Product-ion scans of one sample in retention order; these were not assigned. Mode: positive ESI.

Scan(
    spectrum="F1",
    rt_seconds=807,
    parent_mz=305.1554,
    mz=np.array([157.0984,188.8955,198.1418,218.9227,302.7458,303.1372,303.1823,303.2412,305.1568]),
    rel=np.array([828,723,798,497,497,572,452,1190,10000])
)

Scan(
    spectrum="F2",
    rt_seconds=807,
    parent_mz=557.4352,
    mz=np.array([158.9623,174.1220,216.9220,226.9575,270.9784,286.9521,354.8925,426.3465,472.8903,554.3699,554.5920,554.8667,555.2324,557.4365]),
    rel=np.array([1416,1483,2090,2068,1326,1505,2180,1213,1349,1213,1191,1304,1281,10000])
)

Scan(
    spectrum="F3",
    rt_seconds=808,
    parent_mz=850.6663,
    mz=np.array([150.1305,187.0999,189.1373,190.1430,200.9535,226.9515,267.2662,315.0054,325.9096,469.2878,517.9150,684.6452,685.6674,850.6722]),
    rel=np.array([1968,1037,7520,1530,1318,2091,1143,1283,1318,1072,1230,4077,1476,10000])
)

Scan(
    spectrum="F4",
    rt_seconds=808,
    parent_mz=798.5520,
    mz=np.array([117.0537,133.9027,134.0939,136.1120,136.8295,137.1136,138.1176,148.9987,184.0726,226.9575,371.9568,404.3087,494.5602,517.8517]),
    rel=np.array([251,230,431,10000,212,1229,215,251,1077,261,219,219,254,230])
)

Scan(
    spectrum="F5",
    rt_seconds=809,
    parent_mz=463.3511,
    mz=np.array([107.9676,158.9698,201.9588,225.8824,226.9515,242.2836,251.1543,302.9328,348.2057,393.2127,421.3070,460.3203,461.3431,463.3522]),
    rel=np.array([680,1360,727,774,997,1055,1137,633,633,727,750,633,3306,10000])
)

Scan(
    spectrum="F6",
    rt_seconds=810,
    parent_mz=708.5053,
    mz=np.array([439.2020,440.2024,495.2628,496.2691,551.3253,552.3296,563.5381,564.5431,565.5496,607.3867,663.4537,664.4561,705.5667,708.5118]),
    rel=np.array([3318,1552,10000,3557,4058,1719,3401,3962,1754,2148,9761,5811,1826,9604])
)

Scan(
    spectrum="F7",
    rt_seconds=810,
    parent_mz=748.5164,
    mz=np.array([124.9387,167.9806,184.0712,198.9832,432.2431,474.9396,589.5491,605.5548,605.6328,606.5593,685.4245,745.8133,746.6083,748.5198]),
    rel=np.array([1842,3655,2690,1754,1842,2925,1959,5527,2164,1989,2018,2106,2135,10000])
)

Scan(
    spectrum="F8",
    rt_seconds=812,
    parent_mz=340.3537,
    mz=np.array([135.0046,184.8910,192.1894,255.9236,257.1222,270.9851,321.3165,337.7095,337.7973,338.3437,340.3561]),
    rel=np.array([2805,928,1064,870,1160,909,1277,464,464,1412,10000])
)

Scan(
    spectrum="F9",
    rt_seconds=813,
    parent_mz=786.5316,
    mz=np.array([122.0974,123.0912,124.0874,124.1064,150.1234,184.0704,244.9796,375.9405,580.5480,663.4615,756.5762,782.5569,784.5778,786.5383]),
    rel=np.array([10000,2247,1963,981,853,5977,925,911,911,1010,1138,981,896,4309])
)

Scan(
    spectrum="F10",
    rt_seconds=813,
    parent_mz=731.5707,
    mz=np.array([184.0707,551.3273,587.5299,589.5507,590.5476,685.4344,686.4393,687.4431,688.4453,689.4411,727.5323,728.4818,728.5444,731.5723]),
    rel=np.array([2285,488,525,1879,776,984,8149,10000,3210,917,902,533,651,925])
)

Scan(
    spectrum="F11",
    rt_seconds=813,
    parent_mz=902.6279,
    mz=np.array([200.9450,234.1771,240.1961,241.1999,244.2544,270.9768,490.8677,719.8524,748.5098,835.6692,836.6559,837.6681,838.6661,899.5000]),
    rel=np.array([1039,1039,10000,1866,1338,1250,1091,1057,1302,1285,4348,1602,1936,1232])
)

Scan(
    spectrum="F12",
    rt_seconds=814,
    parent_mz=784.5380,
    mz=np.array([122.0963,123.0945,124.0870,135.0105,150.1282,158.9760,184.0730,263.1730,479.3612,551.3193,582.9047,663.4595,664.4536,782.6367]),
    rel=np.array([10000,1517,2224,1455,1185,1164,4678,1164,1393,1580,1268,1559,1268,1351])
)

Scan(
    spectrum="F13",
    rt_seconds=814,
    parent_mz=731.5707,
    mz=np.array([184.0749,587.5422,589.5520,590.5540,591.5562,685.4266,686.4376,687.4437,688.4428,689.4556,728.4801,728.5429,729.5583,729.6693]),
    rel=np.array([1973,504,3423,1390,724,511,5537,10000,2871,802,569,912,576,556])
)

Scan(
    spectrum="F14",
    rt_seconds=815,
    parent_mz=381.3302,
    mz=np.array([107.9691,107.9842,136.0067,150.1245,158.9649,175.9547,200.9674,243.9308,315.0084,334.2113,359.1948,379.2429,379.2933,381.3325]),
    rel=np.array([1065,366,1081,811,970,493,684,699,1002,715,795,366,525,10000])
)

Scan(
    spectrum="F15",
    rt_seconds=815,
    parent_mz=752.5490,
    mz=np.array([120.9626,146.9813,167.9921,427.2680,589.5556,613.5260,685.4344,686.4355,703.4469,709.5184,748.5207,749.5282,750.5373,752.5574]),
    rel=np.array([1180,1818,1244,1627,1643,1499,10000,5664,1228,1196,3237,2137,1420,5884])
)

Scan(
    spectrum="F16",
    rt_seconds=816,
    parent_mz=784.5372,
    mz=np.array([122.0960,123.0958,124.0862,124.1076,146.9823,183.7856,184.0728,243.9414,359.2023,508.9280,663.4545,726.6815,749.5087,774.3444]),
    rel=np.array([10000,2205,2104,1283,1523,1383,3867,1283,1202,1362,1964,1202,1202,1343])
)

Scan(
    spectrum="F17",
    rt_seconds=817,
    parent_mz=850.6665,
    mz=np.array([149.1182,151.1297,158.9600,187.1178,189.0536,189.1379,190.1409,283.2794,312.9878,484.3189,495.2691,576.9093,847.5595,850.6729]),
    rel=np.array([572,485,580,524,516,9731,1302,580,493,707,508,516,548,10000])
)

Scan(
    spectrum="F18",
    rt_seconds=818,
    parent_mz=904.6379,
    mz=np.array([150.1234,226.9539,240.1971,241.1994,243.9404,353.2303,466.5504,604.4979,775.5468,836.6598,837.6642,838.6585,901.7517,902.6036]),
    rel=np.array([1250,2122,4355,1572,1174,1174,1270,1118,1231,10000,3901,2216,1288,1288])
)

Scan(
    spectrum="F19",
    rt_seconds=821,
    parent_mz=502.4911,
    mz=np.array([129.9890,193.0844,200.9532,227.9591,265.9729,312.0341,368.8849,422.9467,461.3388,462.3413,463.3501,464.3517,500.5245,502.4964]),
    rel=np.array([1035,1252,1169,1018,1152,1069,1018,1185,3254,1403,7061,3271,1469,10000])
)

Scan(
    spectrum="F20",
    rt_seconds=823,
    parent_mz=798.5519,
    mz=np.array([135.1076,136.1112,137.1162,158.9593,173.0785,184.0730,216.9163,217.1033,265.2693,265.9633,396.9833,513.3105,517.4038,676.8569]),
    rel=np.array([892,10000,1058,876,1141,3521,1141,942,1421,926,1074,942,859,909])
)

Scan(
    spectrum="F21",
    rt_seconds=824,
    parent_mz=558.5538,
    mz=np.array([135.0035,158.9664,226.9565,289.2188,311.2927,352.9056,356.3299,362.9304,486.5291,516.0056,516.5145,520.5908,556.2224,558.5577]),
    rel=np.array([1138,2054,1816,1046,1046,1027,972,1890,1302,899,936,899,844,10000])
)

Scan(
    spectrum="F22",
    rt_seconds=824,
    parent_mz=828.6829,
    mz=np.array([146.9821,165.1489,252.2732,264.2690,265.2670,282.2666,292.3035,441.2351,556.8657,630.6174,648.6268,762.5250,810.6827,811.6927]),
    rel=np.array([2917,3184,2361,10000,1750,3447,1750,1804,1750,1830,4536,1592,9468,4031])
)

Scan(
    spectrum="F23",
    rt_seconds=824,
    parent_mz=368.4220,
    mz=np.array([129.9822,153.0120,175.9599,216.9191,218.9286,261.9570,302.0087,320.2327,329.1043,349.1608,352.2580,365.1523,366.1412,368.4244]),
    rel=np.array([1086,1190,1357,898,1086,1190,1002,939,1023,1002,1148,1023,1064,10000])
)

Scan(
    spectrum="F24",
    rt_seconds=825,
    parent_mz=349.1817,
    mz=np.array([158.9622,177.1630,291.1985,293.1375,301.1685,307.2500,308.9687,311.1660,335.1647,347.1700,347.3326,349.1831]),
    rel=np.array([480,492,615,581,547,358,313,436,559,414,1095,10000])
)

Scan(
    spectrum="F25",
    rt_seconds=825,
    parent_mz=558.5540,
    mz=np.array([109.0996,125.0960,226.9554,269.0585,276.1957,284.9061,287.9844,352.9004,438.3423,492.1903,517.5161,555.4617,556.4988,558.5593]),
    rel=np.array([1750,1650,3435,2189,1616,1683,2357,2761,1616,1616,2222,1818,2122,10000])
)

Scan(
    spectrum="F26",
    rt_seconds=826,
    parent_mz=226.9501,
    mz=np.array([90.9742,115.9645,158.9645,166.1580,167.1446,169.0876,184.2073,184.9960,197.0981,198.0884,210.1026,225.1397]),
    rel=np.array([6708,7974,10000,8224,5317,7340,5442,5824,4936,5317,5824,5442])
)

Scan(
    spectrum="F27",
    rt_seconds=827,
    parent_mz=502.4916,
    mz=np.array([226.9524,310.2364,310.9133,459.3282,461.3376,462.3493,463.3542,463.4937,464.3642,465.3739,467.1126,499.3824,500.5195,502.4968]),
    rel=np.array([585,654,542,852,2693,663,2297,533,903,1360,473,499,611,10000])
)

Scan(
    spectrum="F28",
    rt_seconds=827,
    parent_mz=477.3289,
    mz=np.array([117.1118,134.9980,216.9306,225.1112,226.9467,228.2300,256.2646,270.9731,284.3016,461.3538,474.4145,475.2254,475.3277,477.3290]),
    rel=np.array([1827,3237,4231,2019,1571,2661,4871,4294,3621,1603,1571,1794,2468,10000])
)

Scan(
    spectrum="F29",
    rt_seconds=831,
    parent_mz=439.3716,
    mz=np.array([129.9867,135.0034,182.1110,203.1824,226.9511,238.9211,243.9384,256.2961,301.8910,376.3375,419.2627,423.3682,437.3972,439.3738]),
    rel=np.array([790,547,581,605,593,593,779,581,581,593,651,570,709,10000])
)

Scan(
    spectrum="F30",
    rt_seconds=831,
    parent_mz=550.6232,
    mz=np.array([123.1140,128.9563,226.9545,229.1153,264.2747,271.3257,284.2848,349.0119,397.1058,481.3845,508.5313,548.4812,548.5736,550.6281]),
    rel=np.array([747,618,759,969,607,770,618,677,607,607,898,759,957,10000])
)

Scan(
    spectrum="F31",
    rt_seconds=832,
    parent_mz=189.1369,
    mz=np.array([134.0972,135.0975,145.0893,148.0844,149.1194,150.1241,158.0903,160.1096,161.1099,173.1025,174.1233,176.1369,189.1374]),
    rel=np.array([6494,1790,532,786,7559,2430,496,762,653,665,617,496,10000])
)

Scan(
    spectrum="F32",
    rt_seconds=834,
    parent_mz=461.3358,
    mz=np.array([106.9527,107.9657,137.1394,158.9667,206.1551,216.9273,254.8805,261.0818,380.9891,391.1993,417.4518,459.3245,459.4714,461.3391]),
    rel=np.array([2131,1803,1705,2754,2229,3115,1738,2000,1968,1573,2328,1672,2983,10000])
)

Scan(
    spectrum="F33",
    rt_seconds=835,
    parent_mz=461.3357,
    mz=np.array([158.9623,191.0623,203.1003,226.9535,243.2846,255.9363,265.1459,274.9273,403.3449,458.4707,459.3226,459.4204,459.4881,461.3394]),
    rel=np.array([2427,1396,1569,2917,1863,1471,1299,1422,1422,1765,2942,1569,1544,10000])
)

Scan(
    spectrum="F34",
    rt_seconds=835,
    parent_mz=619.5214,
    mz=np.array([150.1281,285.2018,309.3329,393.9618,396.9299,422.8771,433.9744,456.9958,475.9912,616.4562,617.4327,617.5065,617.9589,619.5249]),
    rel=np.array([4962,5203,5693,7479,6425,5609,4716,4962,7238,6015,7805,10000,4797,9433])
)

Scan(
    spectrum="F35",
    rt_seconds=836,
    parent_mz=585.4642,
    mz=np.array([134.9988,150.1243,181.2071,197.9738,212.2139,379.9057,422.2917,449.9185,515.3954,515.5309,545.5629,583.3855,583.4881,585.4700]),
    rel=np.array([1406,3923,1315,1270,1904,1383,1247,1293,1542,1293,1293,2018,5146,10000])
)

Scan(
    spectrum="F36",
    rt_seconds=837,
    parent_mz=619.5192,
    mz=np.array([226.9522,267.9435,277.1825,286.1941,323.1669,393.9632,393.9895,475.9803,477.9884,538.9174,540.0032,575.3752,617.3787,619.5277]),
    rel=np.array([5298,5127,5215,4956,5557,8032,5898,6411,5469,6924,10000,7007,5728,9058])
)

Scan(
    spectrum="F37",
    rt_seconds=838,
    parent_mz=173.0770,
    mz=np.array([135.1052,140.9953,145.0756,146.0930,158.0978,158.9699,159.0955,173.0785]),
    rel=np.array([1531,904,498,1144,959,886,1901,10000])
)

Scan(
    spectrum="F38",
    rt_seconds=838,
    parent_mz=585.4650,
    mz=np.array([134.9999,136.1134,158.9649,243.1077,300.2302,303.1927,312.9664,330.8578,482.3459,543.4083,555.2325,582.5824,583.4865,585.4650]),
    rel=np.array([1649,1368,1193,1123,947,965,983,965,1070,983,1000,1193,1404,10000])
)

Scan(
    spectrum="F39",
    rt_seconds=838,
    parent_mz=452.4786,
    mz=np.array([135.1284,150.1306,158.1554,165.1259,228.2341,256.2646,257.2668,268.2237,285.3060,286.2413,433.0049,449.3530,450.3492,452.4832]),
    rel=np.array([1003,809,793,971,3123,1359,745,906,906,1003,906,939,955,10000])
)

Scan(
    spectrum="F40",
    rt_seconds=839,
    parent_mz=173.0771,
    mz=np.array([135.1076,142.0703,145.0821,146.0979,159.0970,160.0983,173.0789]),
    rel=np.array([532,710,677,677,661,1306,10000])
)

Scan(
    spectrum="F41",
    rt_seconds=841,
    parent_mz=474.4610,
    mz=np.array([109.0998,134.9997,136.0091,184.9017,200.9497,236.9905,270.9813,309.9952,384.0994,414.9590,433.0178,472.4453,472.4872,474.4599]),
    rel=np.array([599,534,751,588,828,523,1198,741,534,588,632,523,1111,10000])
)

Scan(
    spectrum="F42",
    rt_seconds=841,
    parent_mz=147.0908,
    mz=np.array([103.9550,105.9545,107.0710,118.0645,120.0796,121.9648,123.9651,131.9610,132.0842,133.9613,134.0958,135.1043,136.1069,147.0944]),
    rel=np.array([1803,1680,728,582,1366,1383,1686,1344,571,549,4529,10000,526,610])
)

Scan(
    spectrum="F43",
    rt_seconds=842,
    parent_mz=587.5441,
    mz=np.array([150.1245,184.8855,247.9291,266.1876,282.1619,287.9716,303.1828,326.8990,394.8848,486.2841,511.3694,517.4359,585.4692,587.5457]),
    rel=np.array([1747,1245,1310,1179,1179,1354,1442,1201,1201,1245,1223,1288,4082,10000])
)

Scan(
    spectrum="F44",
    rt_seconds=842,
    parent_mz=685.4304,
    mz=np.array([135.1054,150.1285,230.1260,270.1572,411.9403,493.5436,495.8143,531.3724,617.5089,618.5088,619.5256,620.5317,645.4445,685.4319]),
    rel=np.array([1643,3381,1473,1860,1498,1449,1449,1522,3792,2198,10000,3550,1545,4204])
)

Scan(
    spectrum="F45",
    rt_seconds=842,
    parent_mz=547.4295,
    mz=np.array([150.1235,202.9531,243.9373,277.1729,284.3223,298.3129,298.3542,337.7867,506.4129,507.3808,508.5474,545.3684,545.5096,547.4290]),
    rel=np.array([4175,4260,4087,4783,4087,5479,4609,4521,4521,4087,9043,4695,7480,10000])
)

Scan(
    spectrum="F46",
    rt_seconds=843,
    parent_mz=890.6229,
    mz=np.array([158.9720,216.9227,226.9495,237.2359,242.9624,294.9456,438.7188,507.8385,542.4680,757.5518,815.4601,822.6454,823.6428,824.6434]),
    rel=np.array([1652,1473,1786,1451,1361,1719,1272,1250,1674,1406,1451,10000,4844,1630])
)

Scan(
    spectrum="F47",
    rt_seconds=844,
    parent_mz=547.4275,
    mz=np.array([150.1284,181.1540,213.9721,226.9469,299.3452,333.2484,349.1765,394.8811,413.8615,508.5403,528.5139,544.5025,545.3729,545.5114]),
    rel=np.array([3354,3677,3999,3677,3613,3484,3806,4194,3291,5806,3420,10000,6260,7095])
)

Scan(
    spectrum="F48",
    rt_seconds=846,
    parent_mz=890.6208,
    mz=np.array([146.9820,150.1281,158.9659,226.9500,226.9915,294.9397,317.2175,583.8754,697.4613,753.8572,822.6463,823.6478,824.6436,845.0880]),
    rel=np.array([1912,1809,3892,3037,1843,2423,2048,1877,2150,2014,10000,5083,3105,2083])
)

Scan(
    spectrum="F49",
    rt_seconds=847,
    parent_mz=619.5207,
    mz=np.array([151.1125,213.1427,244.1764,264.2814,353.9521,393.9715,457.9835,540.0055,553.2787,561.5673,616.4015,617.4338,617.5109,619.5231]),
    rel=np.array([1821,1885,1821,2428,2076,2205,1790,1949,1917,2268,2651,3450,2971,10000])
)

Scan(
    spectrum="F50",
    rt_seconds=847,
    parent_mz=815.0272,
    mz=np.array([150.1263,216.9180,217.1033,311.9354,469.9175,474.3543,513.9462,539.0699,645.3930,688.6110,689.5962,748.5062,812.6054,815.0292]),
    rel=np.array([10000,1302,784,770,798,658,714,924,686,686,714,1541,911,4678])
)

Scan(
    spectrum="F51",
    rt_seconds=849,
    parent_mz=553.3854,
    mz=np.array([199.1322,256.2678,263.2007,287.1616,298.3431,313.1790,314.1823,465.2917,508.5477,509.5453,510.5586,550.6265,551.6320,553.3910]),
    rel=np.array([620,620,952,813,1957,1593,1198,631,2620,2600,920,10000,5527,9839])
)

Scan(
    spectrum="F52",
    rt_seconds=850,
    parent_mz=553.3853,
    mz=np.array([205.0738,216.9252,229.1972,299.3483,490.6699,508.5421,509.5397,537.4086,550.6296,551.3538,551.3882,551.5161,551.6309,553.3856]),
    rel=np.array([969,1000,1016,1078,1141,3687,2188,1125,10000,1453,1031,1312,5796,4766])
)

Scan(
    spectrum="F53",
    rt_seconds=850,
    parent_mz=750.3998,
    mz=np.array([150.1235,184.0800,226.9556,240.1959,256.2648,466.3014,579.9205,693.3559,709.3820,710.3859,711.3801,712.3843,747.5544,748.5266]),
    rel=np.array([1560,1394,2330,1467,1394,1211,1248,2220,10000,4221,8916,4165,1211,1229])
)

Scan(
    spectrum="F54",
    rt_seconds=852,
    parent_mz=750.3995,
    mz=np.array([120.9660,134.9998,150.1298,240.1933,240.2612,270.9833,693.3573,709.3812,709.5084,710.3811,711.3765,712.3843,713.3734,748.5185]),
    rel=np.array([496,992,809,542,496,534,473,10000,618,5464,4192,2023,703,992])
)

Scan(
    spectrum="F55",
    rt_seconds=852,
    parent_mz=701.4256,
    mz=np.array([150.1281,157.1258,158.9598,182.1648,203.1853,226.9503,377.3304,430.9156,563.5328,583.8847,698.6215,698.9615,699.6271,701.4303]),
    rel=np.array([1316,1281,2000,1246,1070,1965,1140,1158,1316,1105,1140,1088,1281,10000])
)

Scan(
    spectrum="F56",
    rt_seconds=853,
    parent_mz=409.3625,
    mz=np.array([95.0856,135.0032,201.1648,202.9865,203.1765,217.1123,229.1904,270.9749,275.9244,284.2476,369.2514,380.0565,407.3514,409.3623]),
    rel=np.array([753,1335,791,765,869,739,687,765,674,687,687,739,1180,10000])
)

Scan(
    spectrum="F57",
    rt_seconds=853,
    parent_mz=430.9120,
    mz=np.array([90.9779,150.1255,158.9652,167.0673,226.9494,227.9567,229.1633,294.8777,362.9531,363.2679,383.3732,428.3215,428.3866,429.3694]),
    rel=np.array([1182,1076,3333,1329,10000,801,1097,801,1836,992,844,1160,907,1245])
)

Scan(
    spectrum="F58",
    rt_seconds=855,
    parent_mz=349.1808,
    mz=np.array([129.9889,145.9630,150.1255,201.0377,347.1553,349.1828]),
    rel=np.array([776,460,856,650,539,10000])
)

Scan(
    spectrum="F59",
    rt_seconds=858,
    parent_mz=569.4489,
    mz=np.array([100.1126,129.9864,135.0008,150.1228,158.9655,226.9492,265.2651,362.9277,492.4279,509.3665,530.5250,566.5924,567.5618,569.4529]),
    rel=np.array([1245,1528,1288,1288,1354,2817,1332,2336,1550,1398,3777,3625,1572,10000])
)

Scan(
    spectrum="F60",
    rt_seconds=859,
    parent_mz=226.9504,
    mz=np.array([100.0749,100.1147,134.0960,142.1625,143.1585,145.9605,158.9689,163.9615,167.1398,184.0712,184.2092,196.1073,208.1712,225.1480]),
    rel=np.array([4327,4189,3312,2704,3513,4123,4662,2905,3716,3651,7433,3042,2433,10000])
)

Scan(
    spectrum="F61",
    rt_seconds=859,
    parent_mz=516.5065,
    mz=np.array([107.9633,129.9888,135.0058,156.9859,167.1753,226.9524,270.9744,279.2501,309.9908,387.3150,447.8895,469.3430,514.5409,516.5094]),
    rel=np.array([679,795,974,833,807,679,1025,743,705,833,897,692,974,10000])
)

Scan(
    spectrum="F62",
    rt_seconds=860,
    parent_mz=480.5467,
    mz=np.array([175.0790,189.0894,216.9187,217.1005,243.2997,243.9521,256.2607,265.9595,315.1455,442.2885,445.1097,478.4628,478.5412,480.5475]),
    rel=np.array([955,1411,1245,1141,955,996,955,1017,975,1100,1058,1017,1702,10000])
)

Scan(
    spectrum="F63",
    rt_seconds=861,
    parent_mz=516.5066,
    mz=np.array([175.1474,177.0437,196.0043,226.9502,227.9837,228.9674,242.9863,244.9759,311.9331,362.9189,384.0008,388.9540,478.9810,516.5072]),
    rel=np.array([1121,1185,1121,3018,1099,1379,1401,1099,2156,1099,1337,1379,1250,10000])
)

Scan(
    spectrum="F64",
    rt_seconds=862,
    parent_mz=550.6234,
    mz=np.array([150.1269,185.1340,256.2628,270.9747,296.3354,299.3407,360.3265,415.9761,436.9890,483.0010,508.5409,529.5877,548.3735,550.6270]),
    rel=np.array([605,517,673,927,624,517,527,536,742,507,566,663,517,10000])
)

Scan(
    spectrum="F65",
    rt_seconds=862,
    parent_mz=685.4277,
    mz=np.array([135.0033,150.0255,239.9747,297.2817,311.2852,362.9152,372.0331,616.4944,619.5181,660.5006,681.4922,682.4182,683.4413,685.4296]),
    rel=np.array([2075,2347,2142,2788,1871,2279,2142,1871,1973,2075,2177,3945,1973,10000])
)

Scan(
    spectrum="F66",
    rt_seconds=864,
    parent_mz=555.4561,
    mz=np.array([119.0821,158.9640,199.0083,200.9571,216.9222,217.0989,218.1223,352.8938,507.4601,508.5480,508.5816,516.5103,551.6439,555.4588]),
    rel=np.array([507,920,525,507,585,542,568,1461,542,602,550,1014,825,10000])
)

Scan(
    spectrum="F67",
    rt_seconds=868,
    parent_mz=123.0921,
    mz=np.array([103.9563,105.9484,106.0645,107.0752,121.0871,123.0959]),
    rel=np.array([3013,1460,4473,2968,4109,10000])
)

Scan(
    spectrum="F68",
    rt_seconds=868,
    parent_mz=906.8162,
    mz=np.array([147.1219,215.1813,226.9511,227.9600,270.9849,292.9162,472.8987,566.8910,634.8655,681.6903,742.7724,774.5338,826.6235,903.6779]),
    rel=np.array([1648,1849,10000,1879,2573,1735,2773,1648,3208,1879,1936,3208,1995,2255])
)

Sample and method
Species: Fusobacterium nucleatum
Instrument: maXis
Preparation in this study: Biofilm ethyl acetate extraction, then acetonitrile/methanol; UHPLC Kinetex C18 with maXis qTOF, positive ESI, m/z 100-2000, data-dependent MS/MS.
Material: biofilm extract
Project: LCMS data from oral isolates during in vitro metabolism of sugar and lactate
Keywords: oral bacteria
